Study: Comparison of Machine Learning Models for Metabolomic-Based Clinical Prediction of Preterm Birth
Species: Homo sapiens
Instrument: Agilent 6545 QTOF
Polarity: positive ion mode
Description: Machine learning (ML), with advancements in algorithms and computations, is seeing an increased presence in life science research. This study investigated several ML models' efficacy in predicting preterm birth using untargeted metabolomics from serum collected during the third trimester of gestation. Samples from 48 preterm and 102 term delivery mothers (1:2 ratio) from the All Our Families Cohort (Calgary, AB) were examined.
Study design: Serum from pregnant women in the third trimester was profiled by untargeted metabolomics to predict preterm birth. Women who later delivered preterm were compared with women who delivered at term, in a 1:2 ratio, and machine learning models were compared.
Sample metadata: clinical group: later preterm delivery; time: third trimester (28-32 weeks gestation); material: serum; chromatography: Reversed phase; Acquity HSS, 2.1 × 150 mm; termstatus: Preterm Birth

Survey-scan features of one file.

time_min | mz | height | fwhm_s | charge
3.26 | 144.102 | 3.5e2 | 3 | -
3.27 | 153.052 | 6.3e2 | 4 | -
3.27 | 276.143 | 5.8e2 | 4 | -
3.27 | 491.656 | 5.2e2 | 3 | -
3.27 | 196.095 | 4.6e2 | 6 | -
3.27 | 105.526 | 4.0e2 | 3 | -
3.27 | 404.214 | 3.7e2 | 2 | -
3.27 | 69.495 | 2.8e2 | 3 | -
3.27 | 301.125 | 1.6e3 | 7 | -
3.27 | 305.146 | 1.2e3 | 11 | -
3.27 | 273.130 | 5.2e2 | 9 | -
3.27 | 303.141 | 4.9e2 | 7 | -
3.27 | 164.069 | 3.3e2 | 3 | -
3.29 | 115.036 | 3.4e2 | 4 | -
3.29 | 250.105 | 2.8e2 | 2 | -
3.30 | 238.105 | 3.3e2 | 2 | -
3.30 | 258.170 | 8.3e2 | 4 | -
3.30 | 173.080 | 4.1e2 | 8 | -
3.31 | 194.079 | 4.8e2 | 2 | -
3.31 | 130.007 | 3.5e2 | 4 | -
3.31 | 943.988 | 3.0e2 | 10 | -
3.31 | 152.070 | 2.7e2 | 3 | -
3.31 | 191.093 | 1.1e3 | 3 | -
3.31 | 131.002 | 3.7e2 | 14 | -
3.32 | 195.113 | 3.9e2 | 2 | -
3.32 | 112.028 | 3.5e2 | 3 | -
3.33 | 195.074 | 8.2e2 | 4 | -
3.33 | 199.058 | 8.0e2 | 6 | -
3.35 | 182.079 | 6.4e2 | 9 | -
3.35 | 264.038 | 5.0e2 | 3 | -
3.35 | 254.099 | 4.2e2 | 3 | -
3.35 | 145.086 | 9.0e2 | 4 | -
3.35 | 167.997 | 8.9e2 | 3 | -
3.35 | 57.069 | 5.3e2 | 3 | -
3.35 | 124.042 | 5.0e2 | 3 | -
3.35 | 139.073 | 4.7e2 | 3 | -
3.35 | 245.098 | 4.2e2 | 6 | -
3.35 | 323.157 | 3.9e2 | 3 | -
3.35 | 111.081 | 3.9e2 | 9 | -
3.35 | 269.031 | 3.9e2 | 1 | -
3.36 | 167.068 | 6.4e2 | 5 | -
3.36 | 109.065 | 6.3e2 | 3 | -
3.36 | 367.149 | 5.8e2 | 6 | -
3.36 | 124.008 | 4.0e2 | 3 | -
3.36 | 114.970 | 3.2e2 | 3 | -
3.36 | 69.495 | 3.2e2 | 2 | -
3.36 | 201.043 | 3.0e2 | 1 | -
3.36 | 229.104 | 1.3e3 | 5 | -
3.36 | 242.070 | 5.1e2 | 3 | -
3.36 | 103.529 | 4.9e2 | 4 | -
3.36 | 105.015 | 3.5e2 | 1 | -
3.37 | 241.068 | 1.3e3 | 3 | -
3.37 | 351.151 | 4.1e2 | 1 | -
3.37 | 88.510 | 3.3e2 | 15 | -
3.37 | 485.357 | 4.2e2 | 2 | -
3.37 | 184.096 | 3.6e2 | 3 | -
3.37 | 130.008 | 3.6e2 | 5 | -
3.38 | 243.183 | 1.7e3 | 3 | 2
3.38 | 194.117 | 3.2e2 | 2 | -
3.38 | 390.197 | 3.2e2 | 2 | -
3.38 | 163.035 | 6.2e2 | 5 | -
3.38 | 249.157 | 5.4e2 | 4 | -
3.38 | 202.047 | 3.6e2 | 2 | -
3.38 | 211.144 | 3.5e2 | 3 | -
3.39 | 171.063 | 2.8e2 | 1 | -
3.40 | 225.073 | 1.7e3 | 4 | -
3.40 | 227.088 | 1.6e3 | 5 | -
3.40 | 120.081 | 1.2e3 | 3 | -
3.40 | 179.068 | 5.2e2 | 18 | -
3.40 | 321.142 | 4.5e2 | 3 | -
3.40 | 239.148 | 8.8e2 | 4 | -
3.40 | 178.084 | 6.8e2 | 7 | -
3.40 | 194.079 | 5.5e2 | 4 | -
3.41 | 139.052 | 6.8e2 | 3 | -
3.41 | 233.090 | 5.6e2 | 3 | -
3.41 | 323.101 | 4.3e2 | 3 | -
3.42 | 293.147 | 9.7e2 | 6 | -
3.42 | 219.054 | 9.5e2 | 4 | -
3.42 | 208.095 | 6.7e2 | 4 | -
3.42 | 89.060 | 3.6e2 | 3 | -
3.42 | 73.065 | 3.4e2 | 2 | -
3.43 | 569.291 | 7.4e2 | 3 | -
3.43 | 151.037 | 5.8e2 | 3 | -
3.43 | 144.102 | 4.4e2 | 5 | -
3.43 | 87.028 | 5.8e2 | 3 | -
3.43 | 285.149 | 4.5e2 | 2 | -
3.43 | 88.510 | 3.5e2 | 1 | -
3.44 | 104.518 | 1.1e3 | 3 | -
3.44 | 208.028 | 6.5e2 | 4 | -
3.44 | 205.045 | 3.9e2 | 3 | -
3.44 | 97.991 | 3.8e2 | 2 | -
3.44 | 180.064 | 3.4e2 | 2 | -
3.44 | 117.103 | 1.1e3 | 3 | -
3.45 | 267.133 | 4.7e2 | 3 | -
3.46 | 201.109 | 9.4e2 | 6 | -
3.46 | 145.084 | 5.3e2 | 4 | -
3.46 | 239.141 | 4.5e2 | 2 | -
3.46 | 184.067 | 4.2e2 | 4 | -
3.46 | 478.251 | 4.0e2 | 2 | -
3.46 | 249.060 | 1.0e3 | 4 | -
3.46 | 130.065 | 9.9e2 | 4 | -
3.46 | 257.099 | 9.0e2 | 5 | -
3.46 | 542.294 | 6.9e2 | 2 | -
3.46 | 289.049 | 5.9e2 | 3 | -
3.46 | 247.115 | 5.8e2 | 9 | -
3.46 | 390.198 | 5.8e2 | 5 | -
3.46 | 394.232 | 4.9e2 | 12 | -
3.46 | 160.076 | 4.8e2 | 3 | -
3.46 | 276.117 | 3.4e2 | 2 | -
3.47 | 372.188 | 1.3e3 | 11 | -
3.47 | 203.054 | 1.2e3 | 3 | -
3.47 | 143.072 | 9.3e2 | 3 | -
3.47 | 117.058 | 5.7e2 | 3 | -
3.47 | 445.240 | 5.2e2 | 2 | -
3.47 | 506.245 | 3.4e2 | 2 | -
3.47 | 142.539 | 3.3e2 | 2 | -
3.47 | 367.182 | 2.7e2 | 2 | -
3.47 | 255.119 | 2.7e2 | 3 | -
3.47 | 142.065 | 6.1e2 | 3 | -
3.47 | 195.063 | 4.0e2 | 3 | -
3.47 | 243.120 | 3.4e2 | 12 | -
3.48 | 306.039 | 6.1e2 | 3 | -
3.48 | 122.025 | 3.9e2 | 3 | -
3.48 | 217.068 | 6.4e2 | 4 | -
3.48 | 301.124 | 6.3e2 | 4 | -
3.49 | 200.090 | 8.2e2 | 8 | -
3.49 | 238.107 | 5.8e2 | 4 | -
3.49 | 237.110 | 4.1e2 | 2 | -
3.49 | 88.509 | 2.8e2 | 3 | -
3.50 | 136.073 | 1.5e3 | 3 | -
3.51 | 130.007 | 3.0e2 | 6 | -
3.51 | 269.099 | 9.2e2 | 5 | -
3.51 | 180.101 | 2.9e2 | 3 | -
3.52 | 185.114 | 3.4e2 | 3 | -
3.52 | 172.052 | 5.8e2 | 2 | -
3.52 | 115.076 | 3.9e2 | 3 | -
3.52 | 177.051 | 3.5e2 | 7 | -
3.52 | 315.140 | 3.5e2 | 5 | -
3.53 | 236.128 | 8.5e2 | 3 | -
3.53 | 281.112 | 8.4e2 | 3 | -
3.53 | 213.073 | 6.3e2 | 6 | -
3.53 | 173.107 | 4.5e2 | 3 | -
3.53 | 168.063 | 4.2e2 | 4 | -
3.53 | 237.159 | 3.8e2 | 1 | -
3.53 | 197.128 | 3.6e2 | 5 | -
3.53 | 102.092 | 1.2e3 | 3 | -
3.53 | 259.115 | 4.3e2 | 10 | -
3.54 | 189.124 | 4.5e2 | 3 | -
3.54 | 194.085 | 3.7e2 | 3 | -
3.55 | 231.170 | 6.3e2 | 3 | -
3.56 | 445.241 | 4.9e2 | 4 | -
3.56 | 91.007 | 4.2e2 | 4 | -
3.56 | 171.063 | 3.3e2 | 3 | -
3.56 | 404.214 | 5.7e2 | 3 | -
3.56 | 506.246 | 4.6e2 | 2 | -
3.57 | 210.044 | 8.6e2 | 4 | -
3.57 | 327.078 | 6.8e2 | 2 | -
3.57 | 167.068 | 6.2e2 | 4 | -
3.57 | 432.209 | 5.5e2 | 5 | -
3.57 | 299.079 | 5.0e2 | 2 | -
3.57 | 299.146 | 4.4e2 | 5 | -
3.57 | 390.199 | 3.7e2 | 2 | -
3.57 | 418.226 | 3.3e2 | 2 | -
3.57 | 410.227 | 3.0e2 | 6 | -
3.57 | 96.521 | 9.5e2 | 3 | -
3.57 | 150.044 | 9.5e2 | 3 | -
3.57 | 85.013 | 4.3e2 | 2 | -
3.57 | 243.020 | 2.8e2 | 2 | -
3.57 | 126.989 | 2.8e2 | 3 | -
3.58 | 261.139 | 1.1e3 | 3 | -
3.58 | 305.096 | 1.0e3 | 2 | -
3.58 | 289.125 | 8.3e2 | 3 | -
3.58 | 131.036 | 7.9e2 | 3 | -
3.58 | 97.991 | 5.5e2 | 4 | -
3.58 | 261.064 | 5.2e2 | 4 | -
3.58 | 95.050 | 3.2e2 | 3 | -
3.58 | 237.004 | 3.1e2 | 2 | -
3.58 | 315.140 | 3.1e2 | 1 | -
3.58 | 177.070 | 3.0e2 | 1 | -
3.58 | 56.965 | 2.7e2 | 2 | -
3.58 | 126.091 | 1.4e3 | 3 | -
3.58 | 151.033 | 1.1e3 | 4 | -
3.58 | 263.136 | 7.7e2 | 3 | -
3.58 | 226.016 | 7.6e2 | 3 | -
3.58 | 319.161 | 6.8e2 | 6 | -
3.58 | 542.293 | 6.6e2 | 2 | -
3.58 | 215.022 | 4.3e2 | 3 | -
3.58 | 106.028 | 4.2e2 | 2 | -
3.58 | 195.149 | 3.5e2 | 2 | -
3.58 | 193.045 | 3.5e2 | 3 | -
3.58 | 345.151 | 3.2e2 | 6 | -
3.59 | 209.129 | 1.1e3 | 3 | -
3.59 | 103.590 | 6.2e2 | 3 | -
3.59 | 180.100 | 3.3e2 | 3 | -
3.59 | 200.128 | 7.9e2 | 3 | -
3.60 | 182.080 | 1.5e3 | 4 | -
3.60 | 122.095 | 4.5e2 | 7 | -
3.61 | 154.084 | 4.3e2 | 3 | -
3.61 | 158.118 | 7.7e2 | 3 | -
3.62 | 221.078 | 1.2e3 | 11 | -
